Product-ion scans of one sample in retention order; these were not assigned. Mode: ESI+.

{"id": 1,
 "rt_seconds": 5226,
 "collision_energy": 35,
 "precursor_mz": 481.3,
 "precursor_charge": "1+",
 "peakList": [[321.2,1.9],[339.5,11.2],[340.3,47.0],[420.1,5.2],[421.2,2.2],[423.3,4.2],[426.4,1.8],[445.2,1.6],[463.2,100.0],[464.3,2.3]]}

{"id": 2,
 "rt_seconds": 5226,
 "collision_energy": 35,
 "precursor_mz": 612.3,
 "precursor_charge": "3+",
 "peakList": [[174.1,20.2],[267.2,18.2],[357.2,26.3],[521.9,23.5],[566.5,27.7],[576.0,41.6],[582.2,35.0],[593.6,47.3],[594.3,64.0],[595.2,100.0]]}

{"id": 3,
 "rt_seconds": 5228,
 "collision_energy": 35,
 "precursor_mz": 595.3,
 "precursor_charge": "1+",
 "peakList": [[243.5,8.1],[335.4,100.0],[341.2,7.8],[351.2,7.7],[425.4,8.8],[505.5,10.7],[523.1,24.4],[541.2,24.8],[559.0,18.2],[577.2,68.8]]}

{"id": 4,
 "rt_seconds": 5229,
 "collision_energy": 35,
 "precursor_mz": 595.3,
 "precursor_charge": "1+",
 "peakList": [[336.3,54.0],[341.2,16.0],[434.3,18.4],[498.9,21.7],[506.2,16.1],[524.4,19.9],[550.3,14.7],[559.9,30.7],[577.2,32.0],[578.2,100.0]]}

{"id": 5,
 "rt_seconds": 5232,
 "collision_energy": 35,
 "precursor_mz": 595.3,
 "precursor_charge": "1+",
 "peakList": [[283.2,7.1],[335.3,99.9],[351.5,14.1],[457.4,7.6],[497.1,6.8],[505.3,18.6],[523.0,30.5],[541.3,20.8],[559.1,27.9],[577.0,100.0]]}

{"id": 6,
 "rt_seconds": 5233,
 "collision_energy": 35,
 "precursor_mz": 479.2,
 "peakList": [[317.3,33.3],[359.4,23.4],[373.2,25.3],[389.3,24.6],[405.2,39.7],[420.6,32.0],[421.5,34.7],[441.9,23.5],[451.4,36.0],[461.3,100.0]]}

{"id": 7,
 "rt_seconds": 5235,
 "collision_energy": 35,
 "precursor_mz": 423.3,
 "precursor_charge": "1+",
 "peakList": [[241.1,18.5],[259.2,29.4],[261.2,39.4],[279.3,20.2],[357.3,30.1],[369.3,38.7],[387.3,44.6],[388.4,55.3],[405.2,100.0],[406.4,37.0]]}

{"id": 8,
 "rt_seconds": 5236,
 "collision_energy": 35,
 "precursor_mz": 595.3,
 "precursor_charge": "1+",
 "peakList": [[261.2,10.4],[287.0,9.2],[335.3,100.0],[443.3,9.6],[505.4,17.6],[523.3,36.2],[541.3,20.4],[559.2,31.2],[576.7,43.8],[577.3,47.7]]}

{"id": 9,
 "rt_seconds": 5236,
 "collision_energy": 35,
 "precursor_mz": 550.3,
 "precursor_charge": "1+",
 "peakList": [[386.1,1.1],[409.5,1.7],[433.3,1.0],[471.3,2.9],[488.9,1.0],[505.3,1.0],[514.3,8.3],[532.2,100.0]]}

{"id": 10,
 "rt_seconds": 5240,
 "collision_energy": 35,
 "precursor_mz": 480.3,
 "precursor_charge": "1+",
 "peakList": [[265.2,2.9],[294.2,2.1],[308.4,1.7],[309.3,1.7],[339.2,82.5],[352.1,1.9],[419.2,7.1],[434.9,1.7],[435.8,2.1],[462.2,100.0]]}

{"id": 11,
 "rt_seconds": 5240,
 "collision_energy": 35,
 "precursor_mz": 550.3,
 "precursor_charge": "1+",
 "peakList": [[409.4,1.5],[451.3,1.9],[471.3,3.8],[514.3,2.3],[532.3,100.0]]}

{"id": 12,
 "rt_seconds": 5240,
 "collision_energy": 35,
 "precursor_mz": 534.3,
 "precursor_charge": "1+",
 "peakList": [[177.5,1.2],[319.3,1.8],[357.4,1.4],[362.4,1.5],[375.3,7.9],[393.2,37.6],[473.3,54.9],[491.2,17.7],[498.3,2.1],[516.3,100.0]]}

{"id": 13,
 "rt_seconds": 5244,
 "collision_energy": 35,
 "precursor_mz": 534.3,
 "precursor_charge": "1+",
 "peakList": [[349.3,2.2],[375.3,4.8],[393.3,31.2],[460.3,1.3],[473.2,53.2],[491.2,19.8],[497.7,1.9],[498.4,1.7],[503.2,1.2],[516.2,100.0]]}

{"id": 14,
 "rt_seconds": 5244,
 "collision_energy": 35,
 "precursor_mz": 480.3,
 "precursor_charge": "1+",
 "peakList": [[265.3,3.5],[304.7,1.8],[339.3,78.1],[364.0,2.2],[419.2,2.8],[437.3,2.2],[461.6,8.7],[462.2,100.0],[463.1,4.7],[480.7,3.2]]}

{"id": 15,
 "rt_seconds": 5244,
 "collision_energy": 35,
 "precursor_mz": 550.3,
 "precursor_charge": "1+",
 "peakList": [[409.2,1.4],[451.3,2.4],[452.4,1.5],[471.2,1.9],[501.6,1.2],[508.8,1.7],[514.2,7.9],[532.2,100.0]]}

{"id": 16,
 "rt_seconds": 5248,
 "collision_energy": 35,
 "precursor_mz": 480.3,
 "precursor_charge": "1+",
 "peakList": [[161.1,1.7],[308.5,2.1],[339.3,76.9],[419.1,4.3],[434.0,1.8],[444.0,1.9],[448.3,2.3],[462.2,100.0],[463.3,4.9],[464.8,1.8]]}

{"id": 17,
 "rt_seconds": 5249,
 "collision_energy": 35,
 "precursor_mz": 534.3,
 "peakList": [[375.5,3.2],[393.3,43.0],[407.3,1.6],[460.7,1.6],[473.3,50.1],[488.4,2.8],[491.2,16.0],[498.4,3.1],[516.2,100.0],[517.0,1.8]]}

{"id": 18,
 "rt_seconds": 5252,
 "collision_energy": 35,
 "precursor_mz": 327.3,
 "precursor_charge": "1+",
 "peakList": [[111.0,2.8],[128.9,3.9],[156.9,2.5],[214.1,3.5],[228.1,5.6],[250.1,7.6],[282.2,8.2],[292.1,3.6],[310.2,100.0],[311.1,2.7]]}

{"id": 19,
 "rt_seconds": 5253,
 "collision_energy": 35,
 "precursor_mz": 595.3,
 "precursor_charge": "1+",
 "peakList": [[207.2,40.0],[328.1,36.8],[336.2,91.7],[384.2,35.0],[513.3,35.5],[519.7,36.8],[521.8,33.8],[553.2,33.7],[560.3,66.4],[578.4,100.0]]}

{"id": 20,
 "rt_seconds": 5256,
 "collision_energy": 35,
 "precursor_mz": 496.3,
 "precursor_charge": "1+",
 "peakList": [[184.0,100.0],[450.3,1.0],[478.4,63.3]]}

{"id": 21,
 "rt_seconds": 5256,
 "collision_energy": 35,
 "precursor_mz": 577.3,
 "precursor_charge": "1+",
 "peakList": [[243.3,18.9],[261.2,27.5],[317.2,22.2],[335.3,100.0],[423.4,13.9],[531.2,9.4],[541.0,9.6],[542.2,8.9],[558.6,54.1],[559.3,74.9]]}

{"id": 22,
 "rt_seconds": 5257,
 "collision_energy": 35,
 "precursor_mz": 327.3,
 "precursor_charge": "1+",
 "peakList": [[111.1,2.8],[129.0,2.7],[142.9,3.1],[213.9,5.4],[228.1,7.5],[250.1,6.7],[282.2,12.6],[292.2,5.5],[310.2,100.0],[311.0,2.9]]}

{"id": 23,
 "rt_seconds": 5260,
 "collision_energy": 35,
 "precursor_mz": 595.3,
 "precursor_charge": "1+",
 "peakList": [[259.2,11.5],[335.4,46.0],[405.1,11.4],[505.4,19.4],[535.0,14.7],[540.3,12.8],[549.4,10.6],[559.1,37.1],[577.0,100.0],[577.7,29.9]]}

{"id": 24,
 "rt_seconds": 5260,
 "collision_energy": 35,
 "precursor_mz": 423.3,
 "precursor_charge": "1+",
 "peakList": [[173.1,19.2],[259.1,27.8],[261.2,30.8],[279.2,24.1],[339.3,23.4],[357.4,37.4],[369.3,51.7],[387.3,40.0],[405.2,100.0],[406.3,31.6]]}

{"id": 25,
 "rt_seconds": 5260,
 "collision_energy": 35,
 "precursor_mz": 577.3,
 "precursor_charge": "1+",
 "peakList": [[243.1,6.5],[261.1,28.4],[317.2,13.0],[335.3,89.7],[415.0,10.3],[523.4,7.1],[541.2,10.6],[545.2,8.6],[554.5,6.4],[559.1,100.0]]}

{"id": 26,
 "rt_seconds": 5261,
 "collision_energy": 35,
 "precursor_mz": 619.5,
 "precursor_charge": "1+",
 "peakList": [[196.9,16.7],[215.1,39.1],[233.0,36.4],[289.2,21.7],[293.2,14.1],[369.1,40.3],[427.0,14.3],[545.5,100.0],[583.8,16.7],[601.1,23.3]]}

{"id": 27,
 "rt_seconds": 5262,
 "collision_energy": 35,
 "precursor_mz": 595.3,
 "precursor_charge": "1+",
 "peakList": [[335.3,47.5],[351.4,7.2],[384.1,9.4],[443.2,11.8],[467.4,8.8],[502.0,7.8],[505.1,13.8],[536.3,7.6],[576.3,14.1],[577.2,100.0]]}

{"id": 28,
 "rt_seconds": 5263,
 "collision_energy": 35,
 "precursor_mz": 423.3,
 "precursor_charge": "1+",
 "peakList": [[259.2,41.6],[261.2,33.9],[279.2,21.9],[339.3,17.4],[341.2,17.5],[357.2,46.6],[369.3,53.4],[387.3,55.1],[405.3,100.0],[406.3,17.1]]}

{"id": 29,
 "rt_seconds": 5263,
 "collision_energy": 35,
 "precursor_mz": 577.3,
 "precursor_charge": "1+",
 "peakList": [[243.3,16.2],[317.2,27.6],[335.3,100.0],[415.2,17.4],[417.3,7.0],[423.3,11.4],[486.9,7.5],[541.0,7.1],[553.7,6.3],[559.1,78.3]]}

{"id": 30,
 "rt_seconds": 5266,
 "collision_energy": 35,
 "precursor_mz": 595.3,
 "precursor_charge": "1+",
 "peakList": [[335.4,35.3],[373.1,14.1],[461.5,10.4],[505.3,21.1],[521.2,17.0],[549.2,16.1],[559.3,41.6],[576.6,15.9],[577.2,100.0],[578.5,12.0]]}

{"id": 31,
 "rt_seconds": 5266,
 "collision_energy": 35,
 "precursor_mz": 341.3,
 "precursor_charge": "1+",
 "peakList": [[120.9,3.2],[135.0,4.1],[143.0,2.1],[149.0,2.6],[173.0,2.5],[187.0,2.5],[247.2,5.9],[299.3,2.8],[305.3,3.3],[323.2,100.0]]}

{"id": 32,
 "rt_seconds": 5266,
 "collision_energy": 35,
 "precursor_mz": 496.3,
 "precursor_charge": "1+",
 "peakList": [[184.0,100.0],[185.0,23.3],[451.2,1.1],[478.8,9.5],[479.4,68.2]]}

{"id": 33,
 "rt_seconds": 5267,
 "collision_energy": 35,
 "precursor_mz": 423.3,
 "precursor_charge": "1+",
 "peakList": [[173.0,22.2],[259.1,24.0],[261.2,38.6],[279.2,20.0],[323.2,15.0],[357.3,40.1],[369.4,32.8],[387.4,47.7],[405.2,100.0],[406.4,25.6]]}

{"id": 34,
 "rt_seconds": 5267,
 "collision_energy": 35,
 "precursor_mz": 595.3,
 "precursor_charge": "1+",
 "peakList": [[285.3,10.9],[336.2,24.2],[386.5,11.3],[460.6,13.0],[530.7,10.6],[560.5,17.4],[568.3,11.6],[571.8,17.6],[578.1,100.0],[579.0,22.3]]}

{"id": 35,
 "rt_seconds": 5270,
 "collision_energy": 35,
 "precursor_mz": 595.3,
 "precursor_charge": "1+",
 "peakList": [[301.4,13.3],[335.8,18.0],[514.5,15.4],[536.5,14.7],[542.7,15.0],[554.6,13.5],[560.2,41.0],[568.4,10.7],[578.0,100.0],[578.8,26.9]]}

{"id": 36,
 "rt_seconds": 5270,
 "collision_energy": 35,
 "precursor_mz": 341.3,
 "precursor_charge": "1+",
 "peakList": [[123.0,3.2],[135.0,2.1],[161.1,2.2],[174.9,1.4],[247.2,3.5],[273.3,1.4],[296.9,1.6],[307.3,6.3],[325.2,100.0],[326.9,1.6]]}

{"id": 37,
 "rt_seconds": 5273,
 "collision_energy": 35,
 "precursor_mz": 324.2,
 "peakList": [[212.0,4.1],[268.1,100.0]]}

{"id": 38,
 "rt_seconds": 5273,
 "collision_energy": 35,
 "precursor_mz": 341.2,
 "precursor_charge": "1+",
 "peakList": [[109.1,2.0],[122.9,2.2],[136.8,2.4],[151.1,1.7],[169.2,1.8],[247.2,2.7],[249.3,3.2],[301.2,3.1],[307.2,5.7],[325.2,100.0]]}

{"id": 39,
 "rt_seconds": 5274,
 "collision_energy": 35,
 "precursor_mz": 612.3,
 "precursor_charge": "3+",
 "peakList": [[282.1,48.7],[355.3,81.6],[478.1,77.2],[524.0,65.4],[567.3,81.3],[570.4,70.0],[580.6,55.7],[594.4,100.0],[595.3,93.3],[985.6,61.6]]}

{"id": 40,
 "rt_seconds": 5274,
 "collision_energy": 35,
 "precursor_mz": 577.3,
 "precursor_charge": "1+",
 "peakList": [[243.1,14.7],[261.1,15.1],[262.2,10.7],[317.1,13.7],[318.3,14.8],[335.2,62.0],[336.3,100.0],[415.2,21.0],[559.1,23.7],[560.1,97.0]]}

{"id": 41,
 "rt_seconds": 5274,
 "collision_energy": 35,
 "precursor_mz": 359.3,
 "peakList": [[121.0,3.0],[133.0,4.0],[187.0,2.6],[247.3,5.5],[251.3,24.2],[265.2,10.7],[313.2,3.4],[315.0,2.5],[328.2,3.3],[341.2,100.0]]}

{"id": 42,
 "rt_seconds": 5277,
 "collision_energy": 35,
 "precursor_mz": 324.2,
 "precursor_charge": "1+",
 "peakList": [[212.0,4.0],[268.1,100.0],[306.3,1.9]]}

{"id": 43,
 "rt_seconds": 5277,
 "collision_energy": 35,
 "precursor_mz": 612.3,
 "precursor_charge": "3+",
 "peakList": [[267.1,23.0],[278.8,18.6],[296.4,18.9],[378.0,22.1],[401.4,29.5],[414.4,22.6],[477.0,32.1],[554.3,28.2],[566.4,35.3],[594.6,100.0]]}

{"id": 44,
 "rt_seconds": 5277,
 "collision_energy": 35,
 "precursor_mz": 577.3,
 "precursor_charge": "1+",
 "peakList": [[243.3,10.2],[244.3,19.0],[317.3,17.9],[318.3,12.2],[335.3,42.2],[336.3,37.7],[415.3,6.8],[465.1,8.1],[559.4,13.4],[560.4,100.0]]}

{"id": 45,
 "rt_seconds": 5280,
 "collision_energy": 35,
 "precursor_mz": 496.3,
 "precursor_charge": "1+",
 "peakList": [[184.0,100.0],[478.4,59.5]]}

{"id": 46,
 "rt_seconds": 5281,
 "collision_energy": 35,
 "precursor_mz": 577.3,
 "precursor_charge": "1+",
 "peakList": [[244.2,27.1],[261.2,19.7],[262.1,27.6],[317.3,23.9],[335.3,57.8],[336.3,63.2],[415.3,12.9],[559.3,45.2],[560.1,100.0],[561.0,12.0]]}

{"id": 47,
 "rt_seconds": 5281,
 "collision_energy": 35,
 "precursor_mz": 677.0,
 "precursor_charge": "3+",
 "peakList": [[250.8,34.6],[422.9,37.7],[549.3,47.6],[586.6,42.3],[597.1,51.2],[631.4,55.3],[639.8,100.0],[658.3,88.8],[659.1,49.5],[659.8,54.3]]}

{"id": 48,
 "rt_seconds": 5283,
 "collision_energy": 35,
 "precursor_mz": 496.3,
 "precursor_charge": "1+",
 "peakList": [[183.9,100.0],[478.4,59.0]]}

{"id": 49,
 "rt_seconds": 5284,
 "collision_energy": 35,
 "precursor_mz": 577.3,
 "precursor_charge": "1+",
 "peakList": [[243.3,17.2],[261.1,20.7],[299.2,6.2],[317.2,21.3],[335.3,100.0],[415.2,10.0],[423.1,2.6],[523.2,3.5],[541.1,3.6],[559.2,73.4]]}

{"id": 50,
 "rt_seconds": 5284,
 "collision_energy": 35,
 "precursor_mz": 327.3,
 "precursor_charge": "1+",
 "peakList": [[214.2,5.0],[228.1,3.5],[249.4,4.1],[250.2,6.5],[279.2,2.7],[282.3,15.3],[292.2,5.9],[297.1,3.0],[300.3,3.4],[310.1,100.0]]}

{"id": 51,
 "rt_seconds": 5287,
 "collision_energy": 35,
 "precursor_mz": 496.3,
 "peakList": [[183.9,100.0],[440.2,1.2],[478.3,61.8]]}

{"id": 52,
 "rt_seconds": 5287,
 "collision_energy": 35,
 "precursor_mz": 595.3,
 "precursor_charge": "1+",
 "peakList": [[335.3,29.1],[353.2,5.6],[459.4,8.3],[463.2,11.1],[509.1,7.5],[549.3,9.0],[559.0,20.1],[577.1,100.0],[577.8,6.0],[578.5,6.4]]}

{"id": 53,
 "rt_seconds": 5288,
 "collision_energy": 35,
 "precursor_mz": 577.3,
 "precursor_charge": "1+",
 "peakList": [[173.0,2.4],[243.2,9.9],[261.2,17.5],[287.1,3.0],[299.3,2.7],[317.2,23.7],[335.2,100.0],[415.2,10.1],[423.3,3.3],[559.2,70.1]]}

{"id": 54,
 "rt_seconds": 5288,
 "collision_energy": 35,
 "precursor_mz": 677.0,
 "peakList": [[213.3,23.7],[337.6,14.6],[345.1,20.1],[458.2,19.6],[579.1,14.4],[616.4,20.8],[641.2,16.9],[645.7,16.8],[658.4,100.0],[659.3,50.1]]}

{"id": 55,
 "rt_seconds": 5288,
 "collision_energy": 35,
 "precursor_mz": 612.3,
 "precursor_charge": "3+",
 "peakList": [[221.1,38.2],[355.1,30.5],[356.9,29.7],[552.6,35.2],[566.1,28.3],[567.7,47.3],[580.6,30.6],[587.9,27.9],[594.0,100.0],[678.0,32.3]]}

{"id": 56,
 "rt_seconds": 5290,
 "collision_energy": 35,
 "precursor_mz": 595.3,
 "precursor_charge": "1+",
 "peakList": [[305.3,8.6],[335.3,96.8],[377.3,10.2],[497.5,16.4],[522.9,9.5],[535.3,10.6],[559.3,32.5],[577.0,100.0],[577.7,56.5],[578.5,16.8]]}

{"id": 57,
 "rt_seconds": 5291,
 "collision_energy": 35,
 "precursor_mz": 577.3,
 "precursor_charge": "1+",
 "peakList": [[187.0,2.7],[243.3,13.6],[261.2,12.4],[299.3,5.2],[317.3,18.4],[335.3,100.0],[415.2,16.7],[530.8,3.6],[541.2,2.7],[559.2,82.9]]}

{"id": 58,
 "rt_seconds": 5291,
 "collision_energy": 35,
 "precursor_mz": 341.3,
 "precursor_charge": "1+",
 "peakList": [[120.9,4.1],[135.1,4.4],[143.1,2.2],[149.0,2.0],[157.1,2.3],[183.0,1.9],[247.3,7.7],[299.2,3.9],[305.2,3.8],[323.2,100.0]]}

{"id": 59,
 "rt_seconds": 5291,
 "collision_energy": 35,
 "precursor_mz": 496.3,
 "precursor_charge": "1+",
 "peakList": [[184.0,100.0],[185.1,25.8],[371.2,1.2],[439.3,1.5],[451.1,1.2],[461.4,1.6],[473.8,1.1],[479.3,70.1]]}

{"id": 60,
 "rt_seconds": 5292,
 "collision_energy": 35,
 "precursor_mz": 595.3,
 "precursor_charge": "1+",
 "peakList": [[277.1,22.7],[310.8,19.4],[336.2,20.1],[477.6,20.4],[499.5,12.7],[536.2,10.9],[537.3,17.9],[567.3,11.0],[577.7,19.2],[578.3,100.0]]}

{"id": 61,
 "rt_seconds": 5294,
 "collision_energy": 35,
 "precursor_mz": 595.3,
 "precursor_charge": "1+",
 "peakList": [[291.2,7.1],[315.4,7.6],[317.2,5.6],[327.3,5.2],[335.2,44.0],[379.3,4.6],[537.1,9.2],[559.1,18.8],[561.2,4.8],[577.0,100.0]]}

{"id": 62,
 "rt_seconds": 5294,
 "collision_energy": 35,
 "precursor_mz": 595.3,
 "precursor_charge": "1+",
 "peakList": [[262.2,18.2],[408.9,20.1],[450.4,15.7],[533.3,17.1],[547.7,17.1],[560.3,21.7],[571.9,15.1],[577.5,18.5],[578.2,100.0],[581.0,30.7]]}

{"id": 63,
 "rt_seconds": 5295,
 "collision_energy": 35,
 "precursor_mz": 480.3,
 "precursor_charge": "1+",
 "peakList": [[261.9,2.6],[339.2,91.5],[352.4,4.0],[354.8,2.6],[417.1,3.6],[418.4,3.3],[419.3,3.4],[422.3,3.8],[462.1,100.0],[463.1,3.7]]}

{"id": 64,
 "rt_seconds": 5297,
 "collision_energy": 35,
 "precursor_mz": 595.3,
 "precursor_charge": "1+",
 "peakList": [[305.2,13.1],[336.4,30.1],[401.5,14.1],[461.7,19.0],[515.3,13.4],[529.4,25.9],[533.6,10.4],[572.9,10.7],[578.3,100.0],[579.7,19.8]]}

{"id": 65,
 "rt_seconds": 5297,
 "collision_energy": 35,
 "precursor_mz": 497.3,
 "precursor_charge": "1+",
 "peakList": [[184.0,100.0],[185.0,24.1],[215.4,1.8],[279.4,4.3],[327.1,1.4],[353.5,1.6],[423.3,1.5],[434.8,1.8],[478.7,11.2],[479.5,69.1]]}

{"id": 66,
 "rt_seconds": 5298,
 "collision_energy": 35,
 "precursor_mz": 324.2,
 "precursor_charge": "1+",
 "peakList": [[212.1,2.2],[268.1,100.0],[306.2,1.2]]}

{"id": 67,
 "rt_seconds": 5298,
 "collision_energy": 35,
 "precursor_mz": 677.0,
 "peakList": [[215.3,37.2],[287.1,60.3],[585.5,73.1],[587.1,31.7],[603.1,40.6],[605.3,31.6],[640.4,29.2],[649.6,28.0],[658.2,58.5],[659.0,100.0]]}

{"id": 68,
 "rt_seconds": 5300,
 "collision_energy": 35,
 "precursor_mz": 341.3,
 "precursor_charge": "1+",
 "peakList": [[108.8,4.1],[111.0,1.7],[122.9,2.1],[174.8,1.9],[247.1,3.2],[249.3,3.5],[301.0,4.1],[307.2,7.0],[324.6,5.9],[325.3,100.0]]}

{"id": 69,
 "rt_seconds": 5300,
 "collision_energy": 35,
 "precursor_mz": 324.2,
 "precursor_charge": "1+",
 "peakList": [[212.0,2.9],[268.1,100.0],[306.2,1.6]]}

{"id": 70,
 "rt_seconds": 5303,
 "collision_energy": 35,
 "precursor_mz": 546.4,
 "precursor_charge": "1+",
 "peakList": [[184.0,24.8],[399.4,1.6],[442.2,1.4],[454.4,1.4],[469.6,1.0],[487.4,1.0],[510.3,1.6],[511.2,1.2],[518.8,1.2],[528.4,100.0]]}

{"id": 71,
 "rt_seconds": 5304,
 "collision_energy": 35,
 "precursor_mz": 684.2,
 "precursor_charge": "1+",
 "peakList": [[223.0,3.5],[251.1,3.5],[266.9,4.4],[281.1,3.8],[325.1,3.4],[341.1,59.6],[355.1,16.6],[429.0,100.0],[444.9,3.5],[648.0,6.2]]}

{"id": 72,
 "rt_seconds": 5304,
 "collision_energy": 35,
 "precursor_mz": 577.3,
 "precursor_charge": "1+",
 "peakList": [[261.2,18.9],[262.3,31.1],[317.4,26.5],[335.2,67.5],[336.2,100.0],[416.4,17.1],[464.5,14.5],[542.4,16.6],[559.6,56.7],[560.3,95.7]]}

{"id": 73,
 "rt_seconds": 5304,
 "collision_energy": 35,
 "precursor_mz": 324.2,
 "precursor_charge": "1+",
 "peakList": [[212.1,3.2],[268.1,100.0],[306.2,1.9]]}

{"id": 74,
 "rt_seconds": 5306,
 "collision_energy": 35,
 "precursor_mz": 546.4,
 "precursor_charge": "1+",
 "peakList": [[184.0,26.0],[297.3,1.0],[399.5,1.3],[528.4,100.0]]}

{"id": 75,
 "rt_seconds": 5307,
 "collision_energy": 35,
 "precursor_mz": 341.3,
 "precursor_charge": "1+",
 "peakList": [[122.9,1.9],[131.0,1.2],[136.9,1.8],[213.1,1.6],[247.3,3.4],[255.1,1.3],[301.1,3.0],[301.8,1.1],[307.2,6.6],[325.2,100.0]]}

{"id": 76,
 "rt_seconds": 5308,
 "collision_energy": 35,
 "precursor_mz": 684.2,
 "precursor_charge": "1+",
 "peakList": [[221.1,3.3],[251.0,4.4],[281.1,6.5],[325.1,3.7],[341.1,43.1],[355.1,19.2],[429.1,100.0],[625.5,4.9],[665.5,5.3],[666.5,4.0]]}

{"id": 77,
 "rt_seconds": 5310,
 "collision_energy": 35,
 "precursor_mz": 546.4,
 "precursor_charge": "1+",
 "peakList": [[184.0,31.2],[487.2,1.2],[500.7,1.7],[528.4,100.0]]}

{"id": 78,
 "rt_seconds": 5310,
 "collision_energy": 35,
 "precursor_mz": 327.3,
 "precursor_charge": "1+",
 "peakList": [[128.9,2.9],[130.0,2.6],[214.2,2.8],[228.1,2.6],[250.2,6.4],[279.2,3.0],[282.2,8.3],[292.1,5.7],[297.3,3.8],[310.2,100.0]]}

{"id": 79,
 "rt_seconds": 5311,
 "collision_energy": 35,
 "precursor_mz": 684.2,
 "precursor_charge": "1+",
 "peakList": [[221.1,3.9],[267.1,4.0],[325.0,5.1],[341.0,38.3],[355.2,16.2],[358.5,5.0],[429.1,100.0],[468.2,3.3],[593.6,2.5],[665.6,7.7]]}

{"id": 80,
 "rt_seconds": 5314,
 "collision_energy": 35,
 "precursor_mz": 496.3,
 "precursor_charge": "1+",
 "peakList": [[184.0,92.1],[349.2,1.0],[440.3,1.5],[447.4,1.1],[450.4,1.1],[454.9,1.1],[468.2,1.1],[478.3,100.0]]}

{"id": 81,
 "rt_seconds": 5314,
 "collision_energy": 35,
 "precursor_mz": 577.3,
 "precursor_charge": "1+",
 "peakList": [[235.5,5.1],[243.2,17.7],[261.1,11.5],[299.1,6.4],[317.2,24.9],[335.3,100.0],[415.3,31.9],[423.1,4.4],[495.3,4.9],[559.2,64.3]]}

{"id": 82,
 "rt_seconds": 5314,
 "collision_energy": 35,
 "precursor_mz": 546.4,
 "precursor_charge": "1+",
 "peakList": [[184.0,47.6],[185.1,5.1],[227.2,1.1],[258.0,1.7],[341.0,1.0],[528.5,100.0],[529.4,89.6],[530.3,1.3],[546.4,1.1]]}

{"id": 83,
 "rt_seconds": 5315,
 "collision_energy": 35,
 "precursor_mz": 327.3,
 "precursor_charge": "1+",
 "peakList": [[200.1,2.2],[213.1,2.5],[214.0,5.4],[228.0,6.1],[250.2,7.3],[279.3,3.7],[282.1,6.8],[292.2,6.3],[297.1,4.9],[310.2,100.0]]}

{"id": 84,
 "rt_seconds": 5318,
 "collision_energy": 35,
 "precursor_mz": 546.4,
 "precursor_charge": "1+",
 "peakList": [[184.1,39.6],[185.1,4.5],[528.4,100.0],[529.4,74.8]]}

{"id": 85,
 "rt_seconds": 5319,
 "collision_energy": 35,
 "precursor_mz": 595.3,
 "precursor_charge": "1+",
 "peakList": [[335.2,39.2],[460.3,8.3],[493.4,7.8],[521.4,11.2],[551.4,7.9],[559.4,11.8],[563.3,8.1],[568.1,9.8],[576.2,11.9],[577.2,100.0]]}

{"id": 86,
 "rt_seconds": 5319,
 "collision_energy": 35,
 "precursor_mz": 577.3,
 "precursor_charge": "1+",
 "peakList": [[243.1,13.2],[261.2,25.7],[317.3,20.2],[335.2,78.7],[361.1,7.2],[415.3,32.9],[423.3,15.8],[515.8,8.7],[559.1,100.0],[559.8,7.3]]}

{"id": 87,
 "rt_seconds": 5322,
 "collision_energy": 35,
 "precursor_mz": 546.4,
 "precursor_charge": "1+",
 "peakList": [[184.0,42.7],[185.0,2.4],[528.4,100.0],[529.4,47.2]]}

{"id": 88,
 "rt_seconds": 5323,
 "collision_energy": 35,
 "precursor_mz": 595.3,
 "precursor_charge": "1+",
 "peakList": [[243.2,12.1],[287.2,20.9],[335.3,60.4],[535.2,49.0],[545.1,12.8],[554.0,35.5],[559.2,40.0],[577.1,100.0],[577.9,18.1],[585.8,14.9]]}

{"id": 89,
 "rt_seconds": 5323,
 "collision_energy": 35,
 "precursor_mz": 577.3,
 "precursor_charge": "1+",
 "peakList": [[243.1,16.8],[261.3,18.1],[313.2,9.2],[317.2,29.2],[335.3,100.0],[415.2,23.1],[423.0,9.3],[529.7,10.1],[558.5,31.6],[559.3,67.1]]}

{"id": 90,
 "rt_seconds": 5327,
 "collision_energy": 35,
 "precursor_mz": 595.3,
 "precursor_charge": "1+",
 "peakList": [[309.3,14.5],[335.3,53.5],[369.4,11.1],[417.3,11.4],[494.3,14.2],[535.3,23.2],[549.5,18.4],[559.2,25.7],[576.8,34.4],[577.5,100.0]]}

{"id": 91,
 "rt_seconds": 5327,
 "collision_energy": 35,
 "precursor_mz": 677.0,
 "peakList": [[345.1,38.1],[365.0,32.4],[381.3,36.7],[395.1,41.9],[495.2,31.5],[517.3,30.8],[627.6,43.0],[630.8,39.0],[658.3,78.3],[659.2,100.0]]}

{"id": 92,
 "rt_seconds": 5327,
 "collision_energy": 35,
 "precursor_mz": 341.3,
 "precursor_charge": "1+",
 "peakList": [[108.9,1.4],[122.9,2.4],[171.1,1.6],[175.1,2.2],[247.1,2.7],[249.2,1.5],[301.3,3.4],[307.3,5.4],[325.2,100.0],[325.9,1.6]]}

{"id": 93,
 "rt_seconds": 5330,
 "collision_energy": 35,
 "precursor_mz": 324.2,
 "peakList": [[212.0,3.6],[268.2,100.0],[306.0,1.5]]}

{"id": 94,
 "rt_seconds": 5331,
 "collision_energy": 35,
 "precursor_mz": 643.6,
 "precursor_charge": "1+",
 "peakList": [[335.4,25.0],[425.3,20.0],[545.6,21.9],[582.1,25.7],[584.0,16.6],[597.4,27.8],[600.4,26.7],[625.3,100.0],[626.3,37.8],[643.5,21.3]]}

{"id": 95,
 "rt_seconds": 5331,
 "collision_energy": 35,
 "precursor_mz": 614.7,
 "peakList": [[470.1,33.3],[496.6,38.2],[539.9,29.3],[547.3,47.5],[549.2,28.0],[551.5,33.8],[577.9,44.7],[579.5,34.1],[596.1,80.7],[597.1,100.0]]}

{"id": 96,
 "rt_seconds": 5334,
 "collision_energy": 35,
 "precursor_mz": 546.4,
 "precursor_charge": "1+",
 "peakList": [[184.0,27.8],[528.4,100.0]]}

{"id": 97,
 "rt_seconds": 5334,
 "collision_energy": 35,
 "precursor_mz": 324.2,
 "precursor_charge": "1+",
 "peakList": [[212.1,2.8],[268.1,100.0],[306.3,1.3]]}

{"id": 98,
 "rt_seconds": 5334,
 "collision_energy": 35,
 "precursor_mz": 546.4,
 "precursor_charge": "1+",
 "peakList": [[184.0,34.6],[184.9,8.8],[186.0,6.8],[299.0,3.3],[427.9,3.0],[481.0,2.5],[513.1,4.4],[529.4,81.6],[530.4,100.0],[531.5,2.7]]}

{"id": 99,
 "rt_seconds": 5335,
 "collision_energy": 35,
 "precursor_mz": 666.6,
 "peakList": [[304.4,24.0],[554.1,26.6],[568.3,70.4],[578.4,52.9],[581.5,21.7],[592.5,23.3],[609.5,22.8],[620.3,27.6],[635.1,53.5],[648.3,100.0]]}

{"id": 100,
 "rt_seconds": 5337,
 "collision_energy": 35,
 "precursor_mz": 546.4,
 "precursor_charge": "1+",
 "peakList": [[183.9,23.8],[528.4,100.0]]}

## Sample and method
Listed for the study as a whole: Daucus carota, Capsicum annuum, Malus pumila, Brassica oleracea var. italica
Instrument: LTQ-FT (Thermo Fisher Scientific)
This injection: organism: Brassica rapa var. pekinensis; isolate: KDRI2022_SE62_KP005; tissue: shoot
Title: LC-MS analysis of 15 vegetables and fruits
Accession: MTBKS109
